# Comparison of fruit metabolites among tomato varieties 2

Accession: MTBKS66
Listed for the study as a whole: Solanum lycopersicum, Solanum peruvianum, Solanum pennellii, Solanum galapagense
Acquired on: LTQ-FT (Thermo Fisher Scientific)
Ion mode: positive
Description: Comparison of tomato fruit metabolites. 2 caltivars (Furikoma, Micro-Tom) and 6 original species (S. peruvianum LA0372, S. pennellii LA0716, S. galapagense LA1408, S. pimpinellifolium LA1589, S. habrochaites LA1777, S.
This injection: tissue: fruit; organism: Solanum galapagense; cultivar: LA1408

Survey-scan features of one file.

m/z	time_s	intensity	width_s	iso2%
811.921	1364	3.2e4	71	-
1049.557	1364	2.7e4	14	-
743.372	1364	2.6e4	11	-
198.185	1364	1.6e4	14	-
579.390	1364	1.4e4	9	-
1182.673	1364	1.1e4	22	-
143.118	1364	1.1e4	36	-
810.435	1364	1.1e4	23	-
380.043	1364	7.9e3	14	-
969.371	1366	1.7e4	12	-
811.420	1368	6.9e4	55	-
540.948	1368	4.1e4	57	-
612.209	1368	8.1e3	18	-
609.270	1370	6.3e4	54	-
1106.575	1370	2.5e4	7	-
224.186	1370	1.6e4	18	-
324.207	1370	1.2e4	15	-
1034.556	1372	5.6e4	7	-
239.212	1372	1.5e4	51	-
1062.550	1374	3.2e4	9	-
513.197	1374	3.0e4	7	-
818.414	1374	1.6e4	33	-
142.098	1376	7.9e4	16	-
1136.552	1376	6.4e4	7	-
457.208	1376	5.3e4	7	-
680.402	1376	3.8e4	11	-
266.233	1376	3.4e4	29	-
377.042	1377	5.5e4	7	-
249.206	1377	3.3e4	65	-
143.118	1377	1.1e4	20	-
553.764	1379	4.2e4	9	-
650.379	1379	3.5e4	11	-
619.210	1379	2.8e4	15	-
488.338	1379	2.8e4	7	-
295.103	1379	2.0e4	9	-
457.150	1379	1.9e4	7	-
382.030	1379	1.5e4	13	-
609.301	1379	1.3e4	13	-
235.174	1379	7.5e3	21	-
524.781	1381	6.4e4	7	-
592.411	1381	5.4e4	7	-
944.490	1381	2.1e4	7	-
823.344	1381	2.0e4	9	-
812.446	1381	1.8e4	7	-
377.048	1383	6.9e3	25	-
540.613	1385	6.4e4	55	-
377.043	1385	5.5e4	30	-
239.212	1385	1.5e4	13	-
198.185	1385	1.4e4	21	-
491.156	1387	7.0e4	7	-
142.098	1387	6.7e4	13	-
679.285	1387	4.7e4	9	-
381.036	1387	1.7e4	38	-
541.282	1388	2.2e4	48	-
539.607	1393	3.5e4	10	-
215.849	1393	3.3e4	12	-
1093.087	1393	1.8e4	10	-
811.400	1393	1.3e4	28	-
1138.278	1395	8.0e4	9	-
1458.303	1395	7.8e4	9	-
269.810	1395	5.1e4	14	-
359.747	1395	4.2e4	10	-
359.743	1395	4.1e4	14	-
1139.028	1395	4.0e4	10	-
539.617	1395	4.0e4	14	-
359.751	1395	2.9e4	12	-
1093.541	1397	9.0e4	10	-
1138.528	1397	6.4e4	9	-
1456.633	1397	5.7e4	7	-
1138.781	1397	5.1e4	9	-
269.813	1397	2.9e4	14	-
1202.038	1399	9.6e4	7	-
1201.791	1399	9.5e4	9	-
1495.766	1399	2.5e4	17	-
1135.283	1400	9.2e4	7	-
610.291	1400	8.8e4	20	-
143.118	1400	1.3e4	7	-
380.042	1400	7.8e3	25	-
1108.756	1402	8.5e4	8	-
435.124	1402	5.2e4	10	-
1107.216	1404	3.7e4	6	-
969.407	1404	3.2e4	6	-
1277.574	1404	3.0e4	6	-
435.137	1405	1.4e4	11	-
1193.059	1407	9.4e4	7	-
823.347	1407	5.3e4	6	-
381.036	1407	1.4e4	14	-
1262.824	1407	1.3e4	11	-
1192.057	1408	3.7e4	6	-
587.309	1410	4.3e4	6	-
1164.327	1413	6.1e4	9	-
1164.581	1413	3.5e4	11	-
359.748	1413	2.0e4	10	-
224.186	1413	1.4e4	37	-
143.118	1413	1.4e4	67	-
810.936	1413	1.1e4	40	-
1260.586	1415	9.1e4	7	-
1259.834	1415	9.0e4	7	-
932.036	1415	7.4e4	9	-
931.035	1415	5.4e4	7	-
